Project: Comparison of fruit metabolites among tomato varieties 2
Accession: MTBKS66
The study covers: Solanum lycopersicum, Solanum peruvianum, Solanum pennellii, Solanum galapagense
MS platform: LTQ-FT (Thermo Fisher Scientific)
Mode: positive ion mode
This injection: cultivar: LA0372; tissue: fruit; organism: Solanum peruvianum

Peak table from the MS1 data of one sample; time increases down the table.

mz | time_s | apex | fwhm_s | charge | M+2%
383.144 | 782 | 8.3e4 | 8 | - | -
342.140 | 788 | 1.1e5 | 8 | - | -
370.124 | 796 | 6.7e4 | 7 | - | -
350.090 | 800 | 8.3e4 | 8 | - | -
235.180 | 819 | 2.4e5 | 39 | 1 | -
380.032 | 827 | 8.8e4 | 12 | - | -
235.180 | 835 | 2.5e5 | 19 | - | -
166.086 | 849 | 9.6e4 | 8 | - | -
382.170 | 851 | 5.8e4 | 7 | - | -
207.112 | 855 | 1.1e6 | 9 | 1 | -
166.086 | 855 | 6.7e5 | 9 | 1 | -
235.180 | 863 | 2.4e5 | 5 | - | -
266.162 | 867 | 8.2e6 | 5 | 2 | -
531.316 | 867 | 2.4e6 | 5 | 1 | 3
235.180 | 874 | 2.6e5 | 18 | - | -
235.180 | 891 | 2.8e5 | 17 | - | -
235.181 | 907 | 2.9e5 | 8 | - | -
380.033 | 907 | 9.5e4 | 10 | - | -
609.280 | 915 | 4.3e5 | 830 | - | -
235.180 | 924 | 2.8e5 | 47 | - | -
348.165 | 940 | 7.2e4 | 6 | - | -
305.123 | 948 | 6.7e4 | 8 | - | -
413.141 | 950 | 7.5e4 | 8 | - | -
905.254 | 950 | 7.3e4 | 6 | - | -
389.108 | 957 | 5.7e4 | 8 | - | -
508.202 | 959 | 1.4e5 | 8 | - | -
345.118 | 961 | 1.4e5 | 8 | - | -
393.139 | 965 | 1.5e5 | 8 | - | -
380.032 | 976 | 9.8e4 | 216 | - | -
325.092 | 982 | 7.8e4 | 9 | - | -
205.097 | 984 | 2.7e5 | 5 | - | -
246.124 | 984 | 1.2e5 | 7 | - | -
773.213 | 987 | 3.6e5 | 8 | 1 | -
649.296 | 987 | 6.6e4 | 8 | - | -
445.206 | 989 | 2.7e5 | 6 | 1 | -
427.196 | 989 | 7.1e4 | 6 | - | -
444.150 | 989 | 6.6e4 | 8 | - | -
235.180 | 991 | 3.0e5 | 63 | 1 | -
538.213 | 993 | 2.6e5 | 9 | 1 | -
208.152 | 997 | 1.1e5 | 5 | - | -
727.327 | 997 | 6.5e4 | 7 | - | -
207.149 | 1000 | 2.1e6 | 7 | 1 | -
413.290 | 1000 | 3.8e5 | 7 | - | -
403.196 | 1000 | 1.2e5 | 7 | - | -
441.322 | 1002 | 6.3e4 | 10 | - | -
299.112 | 1005 | 3.0e5 | 6 | - | -
343.102 | 1007 | 1.1e5 | 7 | - | -
411.149 | 1011 | 2.0e5 | 7 | 1 | -
204.087 | 1011 | 1.3e5 | 5 | - | -
379.038 | 1012 | 5.7e4 | 108 | - | -
235.180 | 1014 | 3.0e5 | 21 | - | -
380.032 | 1018 | 1.0e5 | 37 | 1 | 12
315.107 | 1026 | 2.1e5 | 8 | - | -
345.118 | 1032 | 1.6e5 | 8 | - | -
272.095 | 1032 | 1.1e5 | 8 | - | -
757.218 | 1032 | 7.8e4 | 6 | - | -
377.041 | 1034 | 5.5e4 | 27 | - | -
549.253 | 1038 | 4.9e5 | 8 | 1 | -
343.102 | 1040 | 2.6e5 | 12 | 1 | -
380.032 | 1040 | 9.7e4 | 23 | - | -
376.038 | 1051 | 3.5e5 | 238 | - | -
235.180 | 1051 | 3.2e5 | 45 | - | -
344.134 | 1051 | 7.7e4 | 10 | - | -
487.192 | 1055 | 4.8e5 | 8 | 1 | -
504.219 | 1055 | 6.4e4 | 8 | - | -
329.123 | 1059 | 6.1e4 | 8 | - | -
380.032 | 1061 | 9.8e4 | 22 | 1 | -
235.181 | 1067 | 2.7e5 | 11 | - | -
355.102 | 1070 | 2.1e6 | 9 | 1 | 1
726.224 | 1070 | 7.4e4 | 7 | - | -
376.039 | 1072 | 3.4e5 | 7 | 1 | -
372.129 | 1072 | 9.1e4 | 11 | 1 | -
374.144 | 1080 | 6.4e4 | 6 | - | -
549.254 | 1082 | 6.2e4 | 10 | - | -
235.181 | 1086 | 2.8e5 | 11 | - | -
949.260 | 1087 | 3.4e5 | 9 | 1 | 16
554.244 | 1087 | 9.9e4 | 8 | - | -
343.102 | 1093 | 1.2e5 | 8 | - | -
505.134 | 1093 | 7.3e4 | 8 | - | -
378.035 | 1095 | 3.5e5 | 236 | - | -
235.180 | 1095 | 3.3e5 | 13 | 1 | -
142.098 | 1095 | 6.1e4 | 42 | - | -
447.186 | 1097 | 2.1e5 | 8 | 1 | -
464.213 | 1097 | 1.9e5 | 10 | - | -
814.461 | 1105 | 5.0e5 | 8 | 1 | -
635.808 | 1105 | 4.6e5 | 8 | 2 | -
378.036 | 1105 | 3.3e5 | 6 | - | -
387.202 | 1107 | 3.1e5 | 6 | 1 | -
457.156 | 1107 | 6.6e4 | 10 | - | -
919.251 | 1109 | 1.4e5 | 10 | 1 | -
540.765 | 1109 | 8.6e4 | 8 | 2 | -
624.375 | 1109 | 7.1e4 | 8 | - | -
376.038 | 1113 | 3.5e5 | 24 | 1 | -
346.150 | 1113 | 7.4e4 | 6 | - | -
355.102 | 1115 | 1.3e5 | 8 | - | -
329.123 | 1115 | 6.6e4 | 10 | - | -
445.134 | 1117 | 1.4e5 | 10 | - | -
378.035 | 1121 | 3.6e5 | 17 | 1 | -
235.181 | 1125 | 3.5e5 | 29 | 1 | -
459.739 | 1125 | 5.5e4 | 7 | - | -
